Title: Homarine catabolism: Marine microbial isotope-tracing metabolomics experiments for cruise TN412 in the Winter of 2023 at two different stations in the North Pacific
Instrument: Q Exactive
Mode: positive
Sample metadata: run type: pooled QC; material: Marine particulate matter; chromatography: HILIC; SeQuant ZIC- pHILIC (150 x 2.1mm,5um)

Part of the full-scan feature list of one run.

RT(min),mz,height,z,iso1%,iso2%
13.27,104.071,4.6e5,-,-,-
13.41,92.037,4.1e5,-,-,-
13.50,120.972,3.0e5,-,-,-
13.51,104.071,3.9e5,-,-,-
13.67,120.972,3.0e5,-,-,-
13.72,104.071,4.1e5,-,-,-
13.72,73.077,3.0e5,-,-,-
13.74,139.018,1.5e6,-,-,-
13.74,122.006,4.9e5,-,-,-
13.75,181.031,3.7e5,-,-,-
13.80,62.061,4.6e5,-,-,-
13.81,164.067,3.1e6,-,-,-
13.81,166.064,4.7e5,-,-,-
13.88,83.061,6.8e5,-,-,-
13.96,104.071,4.1e5,-,-,-
13.96,165.067,3.6e5,-,-,-
14.05,61.040,3.1e5,-,-,-
14.08,98.072,3.5e5,-,-,-
14.17,92.037,3.8e5,-,-,-
14.39,104.071,4.4e5,-,-,-
14.46,92.037,4.3e5,-,-,-
14.55,114.092,4.4e5,-,-,-
14.64,100.025,7.2e5,1,3,-
14.81,98.072,3.7e5,1,5,-
14.81,92.037,3.7e5,-,-,-
14.84,61.040,3.3e5,-,-,-
14.96,202.997,2.3e6,-,-,-
14.96,218.975,6.1e5,-,-,-
14.96,135.024,4.6e5,-,-,-
14.98,94.046,9.1e5,1,14,-
14.98,252.977,4.2e5,-,-,-
14.99,248.022,4.7e6,-,-,-
14.99,363.015,1.7e6,-,-,-
14.99,244.024,1.5e6,1,14,17
14.99,478.010,1.4e6,1,6,17
14.99,276.964,1.0e6,1,15,21
14.99,707.997,1.0e6,1,19,30
14.99,391.958,7.6e5,1,17,21
14.99,350.932,6.9e5,1,15,26
14.99,580.919,5.7e5,1,20,36
14.99,250.017,4.6e5,-,-,-
14.99,366.909,4.3e5,-,-,-
14.99,481.903,3.0e5,-,-,-
15.01,133.028,9.8e6,-,-,-
15.01,230.995,1.5e6,-,-,-
15.01,465.926,1.4e6,1,19,33
15.01,593.003,1.4e6,1,12,25
15.01,695.914,5.2e5,1,22,44
15.01,292.942,5.1e5,-,-,-
15.01,822.991,5.0e5,1,32,35
15.01,114.092,4.5e5,-,-,-
15.01,260.001,3.8e5,1,10,-
15.01,265.003,3.7e5,-,-,-
15.01,317.991,3.2e5,-,-,-
15.01,294.975,3.0e5,1,19,24
15.01,368.942,3.0e5,1,20,28
15.10,268.014,4.4e5,-,-,-
15.12,250.988,6.9e6,-,-,-
15.12,221.008,7.6e5,-,-,-
15.12,137.983,6.9e5,-,-,-
15.12,204.995,3.4e5,-,-,-
15.15,92.037,3.9e5,-,-,-
15.32,92.037,3.1e5,-,-,-
15.33,83.061,3.7e5,-,-,-
15.37,114.092,4.4e5,-,-,-
15.38,276.196,4.1e5,-,-,-
15.43,367.094,6.4e5,-,-,-
15.43,296.046,4.4e5,-,-,-
15.46,92.037,3.2e5,-,-,-
15.60,114.092,3.9e5,-,-,-
15.62,92.037,3.3e5,-,-,-
15.68,114.092,3.9e5,-,-,-
15.80,114.092,4.5e5,-,-,-
15.86,104.071,3.5e5,-,-,-
15.88,122.006,3.2e5,-,-,-
15.97,92.037,3.5e5,-,-,-
16.00,164.067,3.0e6,1,11,1
16.00,83.061,5.3e5,-,-,-
16.02,75.056,3.1e5,-,-,-
16.27,92.037,3.4e5,-,-,-
16.30,122.006,3.7e5,-,-,-
16.32,75.056,3.0e5,-,-,-
16.33,104.071,3.6e5,-,-,-
16.51,104.071,3.5e5,-,-,-
16.85,75.056,3.1e5,-,-,-
16.87,83.061,3.0e5,-,-,-
17.18,122.006,3.5e5,-,-,-
17.38,122.006,3.4e5,-,-,-
17.66,83.061,3.0e5,-,-,-
17.68,75.056,3.3e5,-,-,-
17.80,122.006,3.8e5,-,-,-
18.19,83.061,3.9e5,-,-,-
18.22,128.954,3.0e5,-,-,-
18.82,104.071,3.2e5,-,-,-
18.84,122.006,3.4e5,-,-,-
19.04,122.006,3.1e5,1,5,-
19.07,257.933,1.3e6,-,-,-
19.41,122.006,3.2e5,-,-,-
19.43,175.119,1.3e6,1,7,1
19.66,83.061,4.3e5,-,-,-
